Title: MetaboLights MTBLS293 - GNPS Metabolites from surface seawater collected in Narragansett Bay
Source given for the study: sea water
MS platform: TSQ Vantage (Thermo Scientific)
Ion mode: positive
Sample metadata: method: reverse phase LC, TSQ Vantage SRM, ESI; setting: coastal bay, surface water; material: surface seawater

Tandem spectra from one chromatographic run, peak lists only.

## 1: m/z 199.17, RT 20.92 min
strong (>30%): 110.9302
medium (5-30%): 157.9021 181.0661 69.0378
weak (<5%): 178.0462 182.0865 83.8757 82.0540 82.9164 157.0972 164.1864 108.0840 97.9700 121.8632 96.1265

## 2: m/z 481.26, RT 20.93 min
strong (>30%): 463.2349
medium (5-30%): 434.0812 472.2544 445.1892 321.0064 443.2181 435.1491 446.2413 314.2641 439.7328 313.2303 458.1980 462.7337 347.4277 359.2062 453.1938 320.0737 384.7911 440.3676 228.9443 361.9421
weak (<5%): 449.0246 254.0365 299.0000

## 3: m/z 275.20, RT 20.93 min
strong (>30%): 239.2408 257.1338 215.0943
medium (5-30%): 173.1190 229.0839 183.1668 150.9747 186.9290 147.1372 160.9926 181.1531 193.1539 232.9478 129.1153 219.1422 169.2108 213.1819 201.1791 159.1347 171.1491 188.9919 157.0705 197.2410 199.1444 179.1986 163.1799
weak (<5%): 131.0527 121.0275

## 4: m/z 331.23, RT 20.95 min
strong (>30%): 313.1744 299.1204
medium (5-30%): 281.3120 295.2924 188.9551 245.1453 315.2628 219.0957 253.1155 263.2540 238.9155
weak (<5%): 139.0316 313.7935 285.0786 195.0589 277.2426 229.1294 185.0926 193.1524 224.9552 247.2467 261.1364 183.2036 203.2240 175.1047 250.0838 217.0560 197.2349

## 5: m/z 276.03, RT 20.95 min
strong (>30%): 257.1589 239.2615 229.2274 258.2761 173.0173 182.9881
medium (5-30%): 215.1334 161.0208 234.7669 240.2486 147.0306 202.2205 175.0466 159.0618 255.1073 157.0811 230.1761 145.0456 187.0656 219.0782 160.1500 170.0024 197.0854 204.9693 130.9907 211.0526 169.1024 119.0141

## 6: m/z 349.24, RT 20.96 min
strong (>30%): 331.2422 275.2768
medium (5-30%): 313.3714 317.1944 276.0752 299.0397 281.3098 303.2445 229.1168 312.2873 233.0886 184.9955
weak (<5%): 153.0705 290.1458 307.9670 261.3295 266.2459 131.0886 135.1358 173.1879 227.2844 284.9261 187.0113 219.0803 254.2790 193.0398 293.0434 289.1193

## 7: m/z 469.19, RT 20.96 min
strong (>30%): 371.0641 451.3963 433.2531 349.3727 375.0660 406.2316 238.0956 389.2220
medium (5-30%): 423.0447 314.8632 412.9841 395.2547 285.1591 431.4893 281.2413 409.0064 427.8112 390.7705 256.7811 445.7885 331.2506 450.0496 405.3026 272.9459 441.2867 368.9613 441.9451 407.9412

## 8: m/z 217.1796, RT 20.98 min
strong (>30%): 199.0242 110.9594
medium (5-30%): 174.9776 157.0446 175.8362 200.0600 185.0397
weak (<5%): 171.1351 130.1244 196.1817 155.1368 114.9825

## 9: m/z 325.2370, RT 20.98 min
strong (>30%): 155.0096 269.1415 251.0800
medium (5-30%): 223.1463 268.1512 197.0575 307.1030
weak (<5%): 163.1646

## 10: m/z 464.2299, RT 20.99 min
strong (>30%): 448.3583 431.3303 454.5066 447.3487 425.1458 383.2268 313.2202 437.2463 319.2302 360.3409 410.9750 282.0347 331.0330 397.0117 147.9913
medium (5-30%): 251.0051 449.1685 383.8305 442.4214 406.0330 389.9463 382.2031 403.3748 391.0399 378.9458 386.0000 311.3333 394.4167

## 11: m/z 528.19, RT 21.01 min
strong (>30%): 493.1366 487.4276 483.2868 500.0850
medium (5-30%): 506.9280 335.0721 314.2462 378.8803 370.2869 345.1994 324.9598 361.1950 471.4167
weak (<5%): 481.3333 212.2500 408.0000 373.1667

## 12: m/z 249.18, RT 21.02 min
strong (>30%): 175.0769 231.1198 192.9792
medium (5-30%): 207.1254 232.7412 217.2530 163.0831 187.0226
weak (<5%): 137.0814 221.1700 202.8802 198.8811 191.0526 176.0104 231.8016 133.1294 107.0872 179.1820

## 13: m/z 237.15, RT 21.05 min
strong (>30%): 218.9878
medium (5-30%): 209.0281 195.9332 200.9853 174.9561 183.0553 205.1445 195.0599 181.1501
weak (<5%): 163.1372 109.0286 192.1311 113.0582 122.8486 177.0072 121.0767 178.9361 190.9765 91.0105 177.8302 167.0323 187.1099 124.9548 94.9850

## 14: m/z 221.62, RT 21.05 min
strong (>30%): 161.0309 203.1798 179.0157 201.0042 163.0378 161.8155 178.1331 139.9135 192.1252
medium (5-30%): 204.1878 180.1248 193.0544 175.1981 194.1381 165.0885 149.1206 181.2023 153.0201 205.1034 189.1679 90.8904 117.0926 206.2592 147.0913 150.0560 119.0700
weak (<5%): 195.2028 176.1290

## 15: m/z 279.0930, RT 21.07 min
strong (>30%): 201.9551 262.0824 201.1433
medium (5-30%): 265.3213 238.1434 205.9756 259.0197 220.2720 167.8380 162.9631 263.0598 237.1050 207.8072
weak (<5%): 198.1439 171.0852 149.0267 235.1199 204.9295 234.2841 149.8731 173.2000 158.0472 126.1155 93.1296 221.2044 135.8640

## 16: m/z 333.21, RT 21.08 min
strong (>30%): 315.2018
medium (5-30%): 272.9861 279.2222 217.1423 297.2146 215.1109 250.9155
weak (<5%): 199.2551 148.9762 268.8972 96.8663 205.1301 137.9978 201.0035 187.0905 271.0645 304.2077 213.1521 301.0471 185.0832 158.9488 276.9820 291.9627

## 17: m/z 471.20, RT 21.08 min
strong (>30%): 217.8798 430.2805 459.1184 434.7789 435.3333 448.7266 448.0932 425.2397
medium (5-30%): 453.2122 429.2342 176.9273 309.3535 446.4814 257.9215 327.2829 373.4122 408.3041 273.2021 454.1588 385.3460 417.5108 267.2356 427.0267 247.1105 422.7091 295.2450 324.3862 375.3034

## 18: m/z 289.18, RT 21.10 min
strong (>30%): 271.1072 199.1526 253.1059 217.0857
medium (5-30%): 247.8631 197.2299 245.1579 243.1778 220.8945 274.0860 211.1071 181.0108 173.0244 229.1456 157.1268 235.1779 209.2131 195.2088 279.8570 159.1819 141.0982 225.2219 223.2301 116.9816 239.0726 133.1232 175.0883 260.9641

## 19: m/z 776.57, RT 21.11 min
strong (>30%): 759.2002 758.3826 740.4524 749.0738 730.5322
medium (5-30%): 640.1360 277.1283 509.2041 662.1905 406.9586
weak (<5%): 492.2098 604.2500 411.1667

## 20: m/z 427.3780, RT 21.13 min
strong (>30%): 269.1036 287.0634
medium (5-30%): 409.2192 380.9201 128.9918 301.1914 410.0861 382.2762 385.4197 195.0071 315.2516
weak (<5%): 327.2627 339.2151 392.1140 396.1540 391.0703 371.2784 386.0324 289.0693 333.1709 249.1756 348.2279

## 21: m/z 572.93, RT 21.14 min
strong (>30%): 318.8560 555.0667 317.0500 317.8761
medium (5-30%): 554.2533 536.4181 541.3665 527.2475 381.2472 359.8142
weak (<5%): 207.9213 474.7932 491.2926 305.3690 537.1927

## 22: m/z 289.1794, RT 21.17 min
strong (>30%): 272.0735 254.0060 217.1593 230.0636 244.7269 218.0560 249.2378 272.8867 200.0065
medium (5-30%): 236.2068 216.0648 169.1975 188.1672 223.8150 274.8181 182.0366 158.2048 268.7569 225.2872 260.2781 119.0786 195.1296 129.0773 106.9138 251.9545 170.1272 172.2153 205.2467

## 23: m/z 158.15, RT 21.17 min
strong (>30%): 102.0194 116.8738
medium (5-30%): 116.0867 107.0068 75.9070 140.0216 57.0514
weak (<5%): 147.1790 130.0443 148.8114 84.9891 96.8602 99.8670 87.9552 98.1208

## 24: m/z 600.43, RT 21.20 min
strong (>30%): 583.2053 408.9592 528.6267
medium (5-30%): 563.7886 233.1524 349.0086 533.8049 555.8899 519.5142 269.1977 333.2271 527.0818 500.2266 582.6260 554.1823 543.1182 389.2527 485.9473 550.1173 507.2982 581.5543 572.6948
weak (<5%): 415.0401 217.0544 449.2090

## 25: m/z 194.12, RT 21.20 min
strong (>30%): 152.8244 165.9929 134.9894
medium (5-30%): 179.0845 176.0035 173.1935 151.9784 99.8862
weak (<5%): 159.0562 58.0402 149.1964 140.0421 181.8955 122.1189 150.0099 147.9550 151.0018

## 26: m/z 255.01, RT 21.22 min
strong (>30%): 237.0689 87.9530 236.0714 140.9772
medium (5-30%): 129.9799 211.1801 213.0551
weak (<5%): 194.9788 227.0312 163.0671 176.9619 205.2264 108.8655 176.0751 197.1653 121.0475 95.0645 208.9622 175.1010

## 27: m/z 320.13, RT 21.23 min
strong (>30%): 308.3103 279.1988 274.2406 261.0994
medium (5-30%): 209.1332 169.9187 95.0659 302.3013 278.2363 137.9814 306.0329 265.0357 153.1568 251.2081 194.9676 249.0400 178.9525 243.0545 135.8635 303.1311 210.2002 256.2833
weak (<5%): 205.0000

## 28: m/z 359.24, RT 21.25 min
strong (>30%): 341.2524
medium (5-30%): 317.9369 340.6867 155.1926
weak (<5%): 166.9866 313.1540 340.1848 323.1012 197.0661 291.2708 301.2944 225.1960 303.2066 150.1094 245.2415 299.1638 144.9747 329.4068 279.0755 316.8053 135.1723 320.9782

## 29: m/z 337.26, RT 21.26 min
strong (>30%): 319.2014 320.2600
medium (5-30%): 305.0231 174.9378 103.1058 160.9397 279.2375 301.0675 316.9671 309.2837 307.2390 277.2414 263.1585 322.8845 316.0002 269.2342 255.2010 281.1512 268.1201 291.2554 237.2500 183.0184
weak (<5%): 101.0727 293.1183 235.1194 255.9952 292.2332 295.3417

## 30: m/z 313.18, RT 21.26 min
strong (>30%): 295.1582 134.9458 239.1581
medium (5-30%): 267.1801 277.2252 281.1759 109.0644 223.0612 229.0850 249.1352 199.0054 215.0935 205.0077 195.0900 263.2972 211.1982 117.0397 129.1225 169.1032
weak (<5%): 311.1452 161.0859 93.0816 170.8526 240.8936 131.0660 153.1011 270.9518 207.0885

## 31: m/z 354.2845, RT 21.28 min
strong (>30%): 174.8771 102.8982 175.8725
medium (5-30%): 337.8537 103.9625 336.6663 337.1977
weak (<5%): 313.3391

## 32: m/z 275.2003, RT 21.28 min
strong (>30%): 257.1039 239.1510 173.0207 159.1202
medium (5-30%): 215.1567 147.0434 132.9255 183.1373 160.9705 197.1807 104.9615 171.2123 157.1439 200.9539 233.2804 131.0542 219.1941 145.0368 193.0197 175.0690 185.0364 177.1449 90.8949 119.0913
weak (<5%): 213.2583 135.1361 187.1408 205.0526

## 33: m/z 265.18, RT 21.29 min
strong (>30%): 209.1266 191.0527 184.9882 134.9045 247.2083
medium (5-30%): 219.0718 162.9707 182.9564 229.0881
weak (<5%): 232.2391 136.9928 100.0097 207.2497 237.0414 151.0263 149.0495 153.1932 222.2135 106.8753 170.8354 205.2068

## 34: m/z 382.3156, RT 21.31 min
strong (>30%): 175.0501 341.0473
medium (5-30%): 365.2431 364.0155 319.2666 318.1415 267.0629 159.1364 303.0925 300.3198 373.0076 329.3754 328.1655 293.1816 326.2412 303.7031 146.1141 279.6946
weak (<5%): 301.1565 257.1513 236.2947 347.2877 184.1079 335.8741 200.9124 288.9998 350.9559 177.2054

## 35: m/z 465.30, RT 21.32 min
strong (>30%): 447.3104 429.1149 446.4438 448.4458 382.3724
medium (5-30%): 432.6892 419.4762 317.0203 377.2242 280.0977 420.3853 416.8004 155.1172 428.4076 456.5319 376.1839 338.4127 360.4312 336.2636 384.9002 412.2550 429.9427 415.1772 277.2768 352.9638 295.1091 404.9553 370.8657

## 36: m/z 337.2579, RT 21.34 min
strong (>30%): 320.3386 321.2144 319.1613
medium (5-30%): 103.1112 293.0243 103.8935 174.8990 268.1393 308.3348 161.1643 301.7793 201.0048 303.7252 302.7392 272.9935 176.0772 255.0838 279.0763 263.8705 266.0844 323.2385 134.0783 296.0735 241.1213
weak (<5%): 135.1264 310.0319

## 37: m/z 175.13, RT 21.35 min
strong (>30%): 133.9289 157.0320 132.9860 162.9785
medium (5-30%): 154.9058 128.9306 142.9431 103.1180 119.1156 88.0043 115.0600 70.9863 94.8939 131.0391 121.8732 158.2068 152.1273 129.8718 62.8907

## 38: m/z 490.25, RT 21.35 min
strong (>30%): 472.7921 374.2296 435.4256 396.0546 481.3212 453.9027 334.2699 285.1545 412.0769 472.2005 388.8731 423.0324
medium (5-30%): 335.0897 431.9490 372.9630 351.2838 353.2867 448.0418 296.0334 227.0411 206.0527 279.2992 407.9590
weak (<5%): 368.0000

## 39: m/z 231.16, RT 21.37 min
strong (>30%): 170.8884 199.1623 188.9565
medium (5-30%): 213.0898 128.9761 217.0531
weak (<5%): 210.0308 189.9316

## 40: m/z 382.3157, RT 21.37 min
strong (>30%): 337.0488 366.3580 323.2084 177.0043 365.1450 309.2280 316.2424 338.9689 301.0876 327.3606
medium (5-30%): 273.9534 174.9221 300.0853 350.1948 180.0259 341.8026 299.2816 351.3705 149.0233 330.1924 355.1366 285.0535 283.2127 315.3815 342.3333 329.2500 238.9167
weak (<5%): 243.2500

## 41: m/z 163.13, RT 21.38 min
strong (>30%): 106.9502
medium (5-30%): 120.9904 90.9412 144.9210 121.9775 100.9865
weak (<5%): 83.0974 146.9175 119.0791 72.9550 104.9266

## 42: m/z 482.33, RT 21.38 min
strong (>30%): 447.3026 465.0711 425.2978 381.0594 474.4630 448.1671 441.3278
medium (5-30%): 439.0322 264.0703 472.7872 265.1405 249.0331 315.9676 415.2935 436.9748 446.7138 293.1983 303.0356 383.2047
weak (<5%): 438.1667 423.2500

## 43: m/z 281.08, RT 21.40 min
strong (>30%): 115.8745 207.9652 263.1104
medium (5-30%): 87.9583 264.2292 147.8955 252.9741 225.0444
weak (<5%): 238.0258 200.9762 134.9772 202.0457 203.1606 239.1027 241.2808 237.2709 204.9792 207.1121 199.1528 240.1092 181.0613 118.9373

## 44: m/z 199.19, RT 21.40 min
strong (>30%): 157.9740 181.0327
medium (5-30%): 171.1819 98.0900 111.0201 139.1416 163.1134 95.0100 121.0830 143.1115 152.9879 84.0512 97.1189 82.9789 80.9354 149.0473 156.9858 100.0594 129.0725 182.1172 92.9657 108.0414 69.9680 117.0813 96.1213
weak (<5%): 79.9227 118.9895 109.0030

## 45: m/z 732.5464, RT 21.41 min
strong (>30%): 715.2543
medium (5-30%): 483.4057 522.4188
weak (<5%): 634.9464 672.8595 697.2103 407.0306 541.4737 465.3789

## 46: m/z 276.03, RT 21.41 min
strong (>30%): 234.8213 173.1023 239.1617 257.1456 258.0535
medium (5-30%): 159.0905 133.1237 215.1509 182.9028 90.9818 175.1192 248.2144 196.7810 201.1776 184.1049 169.9611 219.1018 229.2801 78.9215 118.8435 261.2051 240.2173 156.8904 163.1388 249.2772 231.7625 227.2501 177.0999

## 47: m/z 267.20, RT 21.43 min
strong (>30%): 249.1299
medium (5-30%): 221.0422 185.0469 231.0323
weak (<5%): 153.1172 183.0342 135.0182 203.2236 136.9771 217.1501 223.2825

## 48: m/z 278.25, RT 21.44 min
strong (>30%): 201.0240 261.1923 243.1180 219.1314
medium (5-30%): 222.1926 260.2396 236.1642 237.0248
weak (<5%): 233.1367 137.0494 168.0833 172.9560 155.8413 135.1185 182.0596 205.0155 196.0612 131.0286 228.1436

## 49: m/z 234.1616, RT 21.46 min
strong (>30%): 163.0993 198.0963 181.1815
medium (5-30%): 107.1015 109.0913 80.9038 114.0605 135.0719 110.9813 97.0453 216.1206
weak (<5%): 121.0846 94.9924 128.1431 82.9361 138.8465 193.0633 192.2437 125.1418 175.1605 123.1656 190.9731

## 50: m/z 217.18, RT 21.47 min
strong (>30%): 198.9393 175.8631 175.0662 185.0268 157.1449
medium (5-30%): 200.2099 189.0640 72.8958 132.9156 201.9365 172.1172 187.0628 131.0005 128.9543 138.9455 136.1178
weak (<5%): 170.9392 203.0505 157.8845 149.0426 195.0332 172.8876 124.9471 156.1234 213.7968 144.8684 201.0000 130.0833

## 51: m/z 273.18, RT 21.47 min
strong (>30%): 255.1445 199.1144 227.9509 215.1762 213.2345
medium (5-30%): 197.0307 171.1491 231.1756 203.1836 185.1799 210.9271 227.0874 237.1441 159.0670 175.0157 157.0495 173.1190 161.0232 136.9553 144.9223 256.2139 189.0999
weak (<5%): 177.0744 187.0315 166.8135 109.0618 245.1035 149.1837
